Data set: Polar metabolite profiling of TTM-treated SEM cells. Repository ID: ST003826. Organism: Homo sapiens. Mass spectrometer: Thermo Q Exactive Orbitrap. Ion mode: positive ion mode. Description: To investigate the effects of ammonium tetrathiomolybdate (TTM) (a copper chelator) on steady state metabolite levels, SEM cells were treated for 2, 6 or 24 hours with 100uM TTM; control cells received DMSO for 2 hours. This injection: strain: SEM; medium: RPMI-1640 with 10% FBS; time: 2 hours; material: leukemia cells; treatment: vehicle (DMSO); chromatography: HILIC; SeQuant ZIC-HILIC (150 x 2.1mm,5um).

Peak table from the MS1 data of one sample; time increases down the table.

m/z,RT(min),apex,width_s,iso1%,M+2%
128.144,0.10,3.4e5,21,-,-
138.128,0.12,9.2e4,18,-,-
126.128,0.14,3.3e5,19,-,-
124.112,0.14,1.6e5,19,-,-
142.159,0.14,1.4e5,29,-,-
152.144,0.14,1.2e5,19,-,-
238.200,1.06,4.9e5,75,8,-
98.072,1.12,1.2e5,6,-,-
367.095,1.24,1.4e5,54,-,-
959.400,1.32,2.9e5,9,-,-
932.624,1.32,2.1e5,9,-,-
842.592,1.32,1.7e5,8,-,-
449.339,1.32,1.5e5,40,-,-
812.546,1.34,7.5e5,12,49,-
887.566,1.34,7.1e5,7,53,-
902.578,1.34,6.5e5,14,48,-
814.562,1.34,6.0e5,13,54,-
881.593,1.34,5.3e5,18,-,-
884.545,1.34,5.0e5,10,83,-
889.581,1.34,4.3e5,13,-,-
930.428,1.34,4.0e5,9,-,-
596.574,1.34,2.9e5,13,-,-
863.565,1.34,2.8e5,15,-,-
928.593,1.34,2.5e5,10,65,-
654.333,1.36,9.0e5,10,-,-
629.552,1.36,8.4e5,16,55,-
882.606,1.36,7.6e5,20,-,-
603.536,1.36,7.5e5,15,41,-
702.214,1.36,7.4e5,12,59,50
385.274,1.36,6.6e5,15,-,-
605.552,1.36,6.2e5,20,57,-
943.422,1.36,5.6e5,12,79,-
879.575,1.36,4.3e5,14,-,-
816.577,1.36,4.2e5,13,-,-
339.290,1.36,4.2e5,17,-,-
577.520,1.36,4.0e5,10,-,-
918.373,1.36,4.0e5,10,54,-
625.520,1.36,3.3e5,12,-,-
864.576,1.36,3.0e5,14,-,-
774.543,1.36,2.9e5,10,-,-
733.346,1.36,2.6e5,8,-,-
866.588,1.36,2.3e5,8,-,-
901.347,1.36,1.8e5,6,-,-
628.195,1.38,7.8e5,10,58,-
716.524,1.38,7.6e5,25,-,-
902.397,1.38,6.4e5,12,63,-
520.510,1.38,6.1e5,7,-,-
797.589,1.38,5.7e5,16,-,-
577.386,1.38,5.4e5,16,-,-
758.223,1.38,5.4e5,15,76,-
371.102,1.38,4.9e5,15,-,-
723.516,1.38,4.5e5,16,-,-
719.347,1.38,4.4e5,8,-,-
676.303,1.38,4.2e5,9,-,-
885.370,1.38,3.9e5,12,-,-
682.563,1.38,3.1e5,15,-,-
930.608,1.38,3.0e5,20,-,-
536.167,1.38,3.0e5,22,-,-
810.531,1.38,2.6e5,14,-,-
86.951,1.38,2.4e5,5,-,-
672.273,1.38,2.3e5,7,-,-
637.307,1.38,2.1e5,12,-,-
794.569,1.40,9.7e5,30,54,-
880.590,1.40,9.4e5,13,-,-
762.530,1.40,8.7e5,16,50,89
860.617,1.40,7.5e5,17,-,-
742.539,1.40,7.1e5,18,-,-
610.185,1.40,6.2e5,9,51,-
554.177,1.40,5.2e5,9,51,-
776.234,1.40,5.1e5,13,75,60
663.455,1.40,5.1e5,18,64,-
680.481,1.40,4.4e5,15,-,-
682.364,1.40,4.4e5,13,-,-
821.625,1.40,4.2e5,17,-,-
850.252,1.40,3.6e5,10,-,-
851.253,1.40,3.5e5,12,-,-
924.272,1.40,2.8e5,8,-,-
591.405,1.40,2.4e5,18,-,-
468.391,1.40,2.2e5,9,-,-
79.841,1.40,2.0e5,14,-,-
92.732,1.40,1.8e5,9,-,-
781.594,1.40,1.6e5,5,-,-
771.610,1.42,9.0e5,18,-,-
732.342,1.42,8.7e5,12,-,-
721.508,1.42,8.2e5,20,-,-
717.563,1.42,7.3e5,25,-,-
840.650,1.42,7.2e5,26,-,-
81.506,1.42,6.4e5,17,-,-
878.572,1.42,5.4e5,10,-,-
87.735,1.42,5.1e5,29,-,-
84.397,1.42,5.0e5,17,-,-
89.842,1.42,4.8e5,16,-,-
740.524,1.42,4.8e5,22,-,-
87.176,1.42,4.8e5,17,-,-
755.542,1.42,4.4e5,20,-,-
852.556,1.42,4.4e5,17,-,-
818.605,1.42,4.4e5,16,50,-
658.293,1.42,4.2e5,8,-,-
868.651,1.42,3.9e5,9,-,-
828.554,1.42,3.4e5,18,-,-
92.509,1.42,3.2e5,15,-,-
655.337,1.42,3.2e5,9,-,-
692.523,1.42,3.2e5,17,-,-
297.083,1.42,3.1e5,13,-,-
78.286,1.42,3.1e5,22,-,-
223.064,1.42,3.1e5,15,-,-
690.508,1.42,3.0e5,25,-,-
463.132,1.42,2.9e5,9,-,-
865.580,1.42,2.9e5,24,-,-
89.618,1.42,2.6e5,12,-,-
89.954,1.42,2.6e5,11,-,-
312.327,1.42,2.5e5,15,-,-
90.177,1.42,2.5e5,9,-,-
82.955,1.42,2.4e5,9,-,-
818.571,1.42,2.3e5,7,-,-
728.606,1.42,2.1e5,8,-,-
87.839,1.42,1.5e5,6,-,-
722.512,1.44,9.3e5,21,-,-
685.204,1.44,8.0e5,12,64,31
678.508,1.44,7.6e5,17,-,-
561.391,1.44,5.6e5,14,38,-
842.666,1.44,5.6e5,15,-,-
90.066,1.44,4.7e5,17,-,-
824.618,1.44,3.9e5,18,-,-
728.524,1.44,3.5e5,18,-,-
765.527,1.44,3.5e5,18,-,-
822.601,1.44,3.3e5,17,-,-
338.342,1.44,3.1e5,16,-,-
630.194,1.44,3.0e5,7,-,-
300.200,1.44,2.6e5,16,-,-
519.333,1.44,2.6e5,14,-,-
84.732,1.44,2.4e5,11,-,-
729.563,1.44,2.2e5,36,-,-
90.290,1.44,2.1e5,23,-,-
92.620,1.44,1.9e5,7,-,-
89.617,1.44,1.9e5,12,-,-
738.507,1.44,1.9e5,12,-,-
798.601,1.46,9.6e5,24,57,-
748.615,1.46,9.1e5,30,24,-
384.773,1.46,7.3e5,12,-,-
845.657,1.46,7.0e5,25,-,-
861.620,1.46,5.1e5,16,-,-
883.609,1.46,4.3e5,21,51,-
847.673,1.46,3.6e5,35,-,-
820.585,1.46,3.2e5,16,-,-
89.841,1.46,2.9e5,21,-,-
400.255,1.46,2.9e5,17,-,-
760.222,1.46,2.9e5,16,-,-
593.381,1.46,2.8e5,16,-,-
740.559,1.46,2.5e5,16,-,-
81.170,1.46,2.0e5,13,-,-
87.286,1.46,1.9e5,9,-,-
89.953,1.46,1.9e5,13,-,-
802.669,1.46,1.8e5,9,-,-
82.728,1.46,1.7e5,6,-,-
816.647,1.48,9.5e5,36,-,-
81.393,1.48,8.8e5,23,-,-
796.585,1.48,8.1e5,18,-,-
84.619,1.48,7.7e5,30,-,-
87.510,1.48,7.2e5,26,-,-
690.543,1.48,6.9e5,20,52,-
84.284,1.48,6.3e5,18,-,-
767.578,1.48,5.5e5,17,-,-
859.605,1.48,5.2e5,14,-,-
760.513,1.48,5.0e5,14,57,-
503.338,1.48,4.2e5,13,-,-
81.505,1.48,4.0e5,24,-,-
729.592,1.48,3.9e5,22,-,-
676.455,1.48,3.4e5,16,-,-
256.851,1.48,3.4e5,12,-,-
717.593,1.48,3.3e5,33,-,-
87.621,1.48,3.0e5,23,-,-
823.641,1.48,2.9e5,24,-,-
90.065,1.48,2.6e5,26,-,-
78.285,1.48,2.4e5,26,-,-
87.174,1.48,2.3e5,24,-,-
707.596,1.48,2.2e5,32,-,-
82.952,1.48,2.1e5,15,-,-
792.625,1.48,2.0e5,13,-,-
449.150,1.48,1.9e5,11,-,-
82.950,1.48,1.8e5,12,-,-
720.554,1.50,9.2e5,18,44,-
457.305,1.50,9.0e5,23,28,-
820.621,1.50,8.1e5,18,-,-
754.538,1.50,7.7e5,17,-,-
708.546,1.50,6.6e5,16,-,-
777.559,1.50,6.4e5,20,-,-
841.653,1.50,4.7e5,29,-,-
388.212,1.50,4.6e5,13,-,-
778.539,1.50,4.4e5,13,-,-
87.622,1.50,4.1e5,31,-,-
664.529,1.50,3.9e5,18,-,-
776.645,1.50,3.1e5,25,-,-
84.395,1.50,3.0e5,23,-,-
389.112,1.50,2.3e5,10,-,-
741.527,1.50,2.3e5,16,-,-
380.192,1.50,2.3e5,13,-,-
714.545,1.50,2.2e5,9,-,-
78.504,1.50,1.8e5,6,-,-
92.507,1.50,1.8e5,13,-,-
736.579,1.51,4.4e5,24,-,-
679.511,1.51,3.4e5,18,-,-
443.306,1.51,3.2e5,10,-,-
786.677,1.51,3.1e5,26,-,-
207.175,1.51,2.7e5,20,-,-
508.305,1.51,2.4e5,24,-,-
185.165,1.51,2.0e5,14,-,-
771.573,1.53,9.3e5,31,-,-
728.559,1.53,6.4e5,36,-,-
742.576,1.53,5.2e5,23,57,-
329.006,1.53,5.1e5,24,-,-
352.161,1.53,4.6e5,11,-,-
466.177,1.53,4.3e5,15,-,-
864.639,1.53,3.8e5,17,-,-
817.652,1.53,3.6e5,32,-,-
650.440,1.53,2.8e5,22,-,-
179.107,1.53,2.7e5,29,-,-
415.275,1.53,2.4e5,9,-,-
401.342,1.53,2.2e5,11,-,-
336.327,1.53,2.2e5,7,-,-
321.243,1.53,1.6e5,7,-,-
814.688,1.55,8.8e5,60,-,-
702.541,1.55,8.6e5,47,-,-
801.621,1.55,7.6e5,25,51,-
78.175,1.55,7.5e5,29,-,-
846.668,1.55,7.0e5,39,-,-
530.290,1.55,6.6e5,26,38,-
689.560,1.55,6.0e5,28,-,-
692.559,1.55,6.0e5,24,55,-
811.670,1.55,5.1e5,17,-,-
78.173,1.55,4.7e5,33,-,-
780.590,1.55,4.6e5,15,-,-
105.034,1.55,4.5e5,18,-,-
125.000,1.55,4.3e5,21,-,-
743.543,1.55,4.2e5,29,-,-
717.527,1.55,4.2e5,17,-,-
470.070,1.55,4.1e5,18,-,-
445.247,1.55,3.9e5,26,-,-
243.183,1.55,3.7e5,22,-,-
401.208,1.55,3.5e5,20,-,-
429.290,1.55,3.5e5,20,-,-
446.994,1.55,3.4e5,13,-,-
756.587,1.55,3.1e5,35,-,-
866.637,1.55,3.0e5,23,-,-
532.305,1.55,2.9e5,22,-,-
408.369,1.55,2.8e5,8,-,-
87.734,1.55,2.7e5,37,-,-
369.352,1.55,2.7e5,22,-,-
554.289,1.55,2.5e5,20,-,-
700.528,1.55,2.5e5,17,-,-
546.356,1.55,2.2e5,20,-,-
649.633,1.55,2.2e5,30,-,-
570.357,1.55,2.1e5,17,-,-
505.413,1.55,2.0e5,8,-,-
463.365,1.55,2.0e5,8,-,-
84.731,1.55,1.8e5,21,-,-
541.119,1.57,9.4e5,31,-,-
118.065,1.57,7.7e5,29,-,-
373.176,1.57,6.7e5,24,23,-
502.042,1.57,6.2e5,22,-,-
356.244,1.57,5.6e5,16,-,-
822.637,1.57,5.3e5,20,-,-
473.266,1.57,3.6e5,37,-,-
286.202,1.57,3.0e5,18,-,-
143.107,1.57,2.9e5,6,-,-
550.352,1.57,2.8e5,17,-,-
608.392,1.57,2.6e5,31,-,-
407.001,1.57,2.4e5,10,-,-
424.364,1.57,2.2e5,45,-,-
336.311,1.57,2.0e5,6,-,-
411.286,1.59,4.7e5,15,-,-
523.360,1.59,4.6e5,21,-,-
343.154,1.59,3.8e5,18,-,-
800.653,1.59,3.2e5,25,-,-
387.194,1.59,2.8e5,22,-,-
380.338,1.59,2.7e5,25,-,-
319.227,1.59,2.5e5,8,-,-
193.134,1.59,2.3e5,144,-,-
468.390,1.59,2.2e5,7,-,-
522.321,1.59,2.0e5,13,-,-
195.102,1.61,5.9e5,23,-,-
369.239,1.61,4.4e5,14,-,-
281.140,1.61,3.6e5,32,-,-
125.096,1.61,3.4e5,23,-,-
197.118,1.61,2.6e5,31,-,-
239.128,1.63,6.2e5,17,-,-
327.228,1.63,4.6e5,15,-,-
153.091,1.63,4.2e5,18,-,-
253.144,1.63,4.1e5,18,-,-
193.159,1.63,2.3e5,38,-,-
249.149,1.63,1.9e5,8,-,-
164.079,1.63,1.7e5,9,-,-
501.116,1.65,1.8e5,5,-,-
480.310,1.67,2.4e5,26,-,-
269.212,1.67,2.2e5,18,-,-
733.622,1.67,2.0e5,23,-,-
318.192,1.67,1.8e5,13,-,-
267.160,1.69,6.8e5,25,-,-
361.185,1.69,6.8e5,23,-,-
237.149,1.69,5.3e5,25,-,-
502.294,1.69,4.7e5,23,37,-
731.579,1.69,3.8e5,47,-,-
314.233,1.69,3.0e5,23,-,-
732.583,1.69,3.0e5,5,-,-
494.326,1.69,2.8e5,24,-,-
326.254,1.69,2.6e5,21,-,-
568.341,1.69,2.5e5,26,-,-
159.150,1.69,2.5e5,28,-,-
268.191,1.69,1.7e5,7,-,-
337.105,1.69,1.6e5,9,-,-
504.309,1.69,1.6e5,17,-,-
137.097,1.69,1.5e5,10,-,-
309.228,1.71,9.1e5,36,-,-
755.578,1.71,6.8e5,59,-,-
266.175,1.71,6.7e5,23,-,-
191.165,1.71,4.4e5,33,-,-
266.076,1.71,4.3e5,27,-,-
181.123,1.71,4.1e5,29,-,-
211.181,1.71,4.1e5,101,-,-
648.630,1.71,4.1e5,60,-,-
316.212,1.71,3.3e5,17,-,-
181.086,1.71,3.1e5,16,-,-
209.154,1.71,2.6e5,39,-,-
255.160,1.71,2.4e5,25,-,-
972.736,1.71,2.4e5,48,-,-
155.107,1.71,2.4e5,88,-,-
101.060,1.71,2.4e5,23,-,-
368.265,1.71,2.4e5,24,-,-
260.165,1.71,2.4e5,28,-,-
384.296,1.71,2.3e5,26,-,-
225.149,1.71,2.3e5,9,-,-
428.276,1.71,2.2e5,30,-,-
197.154,1.71,2.2e5,21,-,-
466.330,1.71,1.9e5,17,-,-
192.139,1.71,1.7e5,31,-,-
778.539,1.71,1.7e5,10,-,-
205.159,1.73,5.6e5,20,-,-
815.695,1.73,4.3e5,59,62,-
810.681,1.73,3.6e5,32,-,-
343.223,1.73,3.4e5,30,-,-
482.325,1.73,3.3e5,25,-,-
239.165,1.73,3.1e5,25,-,-
378.988,1.73,2.5e5,27,-,-
116.107,1.73,2.1e5,9,-,-
169.086,1.73,1.8e5,16,-,-
285.170,1.74,4.6e5,23,-,-
229.200,1.74,3.1e5,46,-,-
286.249,1.74,2.9e5,68,-,-
207.160,1.74,2.5e5,16,-,-
606.555,1.74,1.5e5,7,-,-
755.541,1.74,1.4e5,8,-,-
330.228,1.76,2.5e5,22,-,-
279.181,1.76,2.0e5,28,-,-
167.107,1.76,1.9e5,31,-,-
252.189,1.76,1.9e5,42,-,-
208.170,1.76,1.7e5,35,-,-
176.071,1.78,9.3e5,25,-,-
730.576,1.78,8.8e5,62,-,-
123.081,1.78,2.9e5,43,-,-
211.097,1.78,1.8e5,23,-,-
183.102,1.78,1.4e5,12,-,-
415.212,1.80,1.9e5,28,-,-
784.665,1.80,1.8e5,13,-,-
431.385,1.80,1.4e5,58,-,-
195.138,1.80,1.3e5,13,-,-
432.281,1.82,4.2e5,21,-,-
476.308,1.82,3.8e5,23,-,-
272.186,1.82,2.2e5,18,-,-
277.201,1.82,1.6e5,84,-,-
227.184,1.84,2.0e5,28,-,-
206.155,1.84,1.4e5,13,-,-
388.255,1.86,4.8e5,27,-,-
329.317,1.86,2.9e5,30,-,-
220.134,1.86,1.6e5,25,-,-
760.642,1.86,1.5e5,10,-,-
330.337,1.86,1.1e5,8,-,-
180.102,1.86,1.0e5,10,-,-
237.170,1.88,3.6e5,66,-,-
343.296,1.88,3.2e5,31,-,-
211.170,1.88,2.2e5,33,-,-
732.584,1.88,2.0e5,16,-,-
337.104,1.88,1.7e5,13,-,-
157.134,1.88,1.6e5,10,-,-
254.175,1.88,1.4e5,22,-,-
367.180,1.88,1.3e5,21,-,-
356.015,1.90,2.3e5,28,-,-
501.116,1.90,2.0e5,16,-,-
185.165,1.90,1.8e5,32,-,-
294.228,1.90,1.4e5,9,-,-
291.253,1.92,1.4e5,17,-,-
308.280,1.94,1.2e5,54,-,-
273.254,2.01,4.2e5,30,-,-
526.433,2.01,1.8e5,96,-,-
169.086,2.01,1.2e5,13,-,-
247.167,2.01,1.2e5,12,-,-
244.191,2.03,7.7e5,29,-,-
302.244,2.03,3.6e5,25,-,-
591.405,2.03,1.8e5,83,-,-
473.085,2.03,1.7e5,28,-,-
240.233,2.03,1.6e5,25,-,-
